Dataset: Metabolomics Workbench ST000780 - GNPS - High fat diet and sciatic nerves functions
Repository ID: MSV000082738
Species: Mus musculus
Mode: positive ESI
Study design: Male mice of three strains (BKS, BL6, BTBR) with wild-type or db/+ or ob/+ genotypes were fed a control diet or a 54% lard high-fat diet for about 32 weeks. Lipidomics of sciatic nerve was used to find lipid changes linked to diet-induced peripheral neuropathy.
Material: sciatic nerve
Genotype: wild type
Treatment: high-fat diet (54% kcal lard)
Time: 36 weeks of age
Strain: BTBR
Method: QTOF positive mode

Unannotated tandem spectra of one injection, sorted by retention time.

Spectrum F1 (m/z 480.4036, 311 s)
W, 0-5%	100.116, 223.063, 149.130, 381.318, 207.027, 355.071, 207.038, 195.027, 88.073, 297.082, 101.121, 97.101, 196.125, 196.036, 289.287
M, 5-20%	339.294, 281.048, 174.147, 439.332
S, 20-50%	445.363
VS, 50-100%	480.400

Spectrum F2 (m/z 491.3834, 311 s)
W, 0-5%	116.964
M, 5-20%	455.347, 381.336, 117.033, 100.108, 100.123, 125.118
VS, 50-100%	456.358, 59.062

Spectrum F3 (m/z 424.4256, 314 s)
W, 0-5%	167.031
M, 5-20%	407.410, 133.089
S, 20-50%	239.147, 149.023, 407.332
VS, 50-100%	59.063, 424.421

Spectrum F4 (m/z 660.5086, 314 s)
M, 5-20%	467.373, 609.464, 353.241, 609.490
VS, 50-100%	184.073, 660.512

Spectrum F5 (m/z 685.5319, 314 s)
W, 0-5%	429.079, 650.517, 356.070, 342.017, 496.399, 496.417
M, 5-20%	644.310, 59.062, 341.024, 184.073, 195.035, 355.072, 430.084, 668.514
VS, 50-100%	685.542

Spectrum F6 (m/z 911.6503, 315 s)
W, 0-5%	233.171, 651.516, 717.533, 717.561, 59.064, 894.679, 726.538, 175.133, 716.527, 714.542, 349.258, 599.485, 881.547, 385.271, 195.036, 283.028, 853.569, 796.667
M, 5-20%	599.440, 894.733
VS, 50-100%	911.656

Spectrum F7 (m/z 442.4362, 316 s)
M, 5-20%	407.259, 384.309
VS, 50-100%	59.062, 442.432

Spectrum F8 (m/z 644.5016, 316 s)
W, 0-5%	627.489
M, 5-20%	439.377, 313.279, 439.360, 171.101, 545.486, 509.403, 635.912, 353.258, 627.512, 591.514, 413.303, 371.282
S, 20-50%	591.487, 483.364, 227.128
VS, 50-100%	609.480, 371.240

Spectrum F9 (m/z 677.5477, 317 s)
W, 0-5%	186.078, 659.529
M, 5-20%	185.077
S, 20-50%	184.074
VS, 50-100%	677.545

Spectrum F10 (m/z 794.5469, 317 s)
M, 5-20%	516.505, 759.554, 552.537, 250.255
S, 20-50%	534.526, 794.537, 714.586, 264.268
VS, 50-100%	696.573

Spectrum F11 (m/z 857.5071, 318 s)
W, 0-5%	672.501, 575.503, 207.998, 770.490, 597.478, 649.519, 822.644, 578.514, 597.504, 650.511, 663.533, 237.082, 195.037, 597.538
M, 5-20%	283.018
VS, 50-100%	857.512

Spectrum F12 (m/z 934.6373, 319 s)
W, 0-5%	787.475, 843.538, 899.595, 917.611
M, 5-20%	637.299, 731.413, 805.486, 581.237, 471.237, 675.351, 415.174, 619.289, 563.226, 861.546, 639.423, 583.361
S, 20-50%	749.424, 693.361, 527.299
VS, 50-100%	934.635

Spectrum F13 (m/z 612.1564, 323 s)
W, 0-5%	296.139, 280.149, 186.078
M, 5-20%	487.063, 371.099, 425.409, 373.086, 299.063, 297.108, 595.129, 267.001, 265.026, 207.031, 457.005, 104.106
S, 20-50%	223.064
VS, 50-100%	281.051, 355.068, 297.082

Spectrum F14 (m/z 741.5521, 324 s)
W, 0-5%	195.035, 59.062, 330.284, 724.505, 630.457, 654.441, 598.535, 460.249, 131.083, 184.078, 119.086
M, 5-20%	598.498, 682.469
VS, 50-100%	741.558

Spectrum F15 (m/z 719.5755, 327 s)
W, 0-5%	312.260, 684.551, 383.233, 311.256, 604.530, 282.282, 339.283, 702.528, 683.576
S, 20-50%	184.073
VS, 50-100%	719.566

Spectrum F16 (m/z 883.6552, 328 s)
M, 5-20%	615.515, 195.034, 824.490, 59.063, 639.475, 207.998, 865.605, 820.411, 604.528, 866.537, 788.630, 699.546, 697.525, 689.534, 625.529, 508.369
S, 20-50%	601.523, 796.493, 625.503
VS, 50-100%	698.515, 283.019, 623.500

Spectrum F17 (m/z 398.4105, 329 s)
M, 5-20%	340.357, 381.233
S, 20-50%	398.410
VS, 50-100%	59.063

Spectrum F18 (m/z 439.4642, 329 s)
W, 0-5%	366.370
M, 5-20%	422.348, 352.359, 83.087
S, 20-50%	439.460
VS, 50-100%	100.113

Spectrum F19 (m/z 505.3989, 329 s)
W, 0-5%	488.361, 311.227
M, 5-20%	195.034
S, 20-50%	59.063
VS, 50-100%	505.399

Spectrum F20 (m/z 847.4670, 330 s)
W, 0-5%	830.542, 116.968, 587.534
M, 5-20%	662.612
S, 20-50%	750.585
VS, 50-100%	847.467, 195.036

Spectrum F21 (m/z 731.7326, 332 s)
W, 0-5%	331.331, 369.220, 696.535
M, 5-20%	264.272, 265.270, 673.534, 59.062, 493.474, 722.936, 266.277, 349.343, 549.538, 551.556, 654.539, 370.222, 550.551, 714.554
S, 20-50%	731.731, 655.533
VS, 50-100%	366.373, 713.604, 184.073

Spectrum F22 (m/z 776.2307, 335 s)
W, 0-5%	590.522, 415.030, 184.073, 207.032, 608.453, 359.022, 773.759, 389.114
M, 5-20%	429.089, 281.051, 341.018, 503.107, 741.197, 591.524, 266.999, 223.064, 297.082, 519.132
S, 20-50%	355.070, 371.102, 445.119
VS, 50-100%	776.229

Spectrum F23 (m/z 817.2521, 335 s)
W, 0-5%	759.588, 637.590, 623.468, 712.587, 654.580, 264.263, 674.518, 632.562, 196.039, 800.581, 195.056, 654.637, 548.538, 116.965, 116.973
M, 5-20%	184.075, 59.062, 655.589, 800.543, 195.035
VS, 50-100%	817.254

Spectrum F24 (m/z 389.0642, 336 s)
W, 0-5%	389.063, 134.979
M, 5-20%	371.053
S, 20-50%	116.968
VS, 50-100%	195.036

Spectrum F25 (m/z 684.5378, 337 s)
W, 0-5%	341.013, 429.096, 165.090, 667.487, 109.105, 667.459, 631.488, 604.426
M, 5-20%	649.487, 643.310
S, 20-50%	383.244
VS, 50-100%	684.541, 495.402

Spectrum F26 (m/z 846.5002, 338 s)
W, 0-5%	710.611, 811.588, 341.336, 766.574
M, 5-20%	714.603, 710.581, 184.074, 323.332, 788.630, 812.589, 712.609, 586.523, 408.277, 812.553, 585.522
S, 20-50%	661.615
VS, 50-100%	415.376, 432.404, 397.368

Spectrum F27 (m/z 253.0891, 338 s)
W, 0-5%	134.979
M, 5-20%	253.090
S, 20-50%	59.063
VS, 50-100%	195.037, 116.968

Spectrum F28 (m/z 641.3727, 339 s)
M, 5-20%	641.371, 116.968
VS, 50-100%	195.035

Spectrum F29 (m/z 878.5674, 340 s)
W, 0-5%	861.540, 875.737, 313.273, 447.346
M, 5-20%	184.073, 601.515
VS, 50-100%	878.567

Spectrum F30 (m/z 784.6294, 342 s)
M, 5-20%	697.475, 767.584, 184.074, 383.330, 697.454, 313.274, 120.966, 511.328
S, 20-50%	213.110, 475.339
VS, 50-100%	469.352, 493.350, 207.996, 784.626, 749.588, 731.583, 599.500, 577.519, 575.499
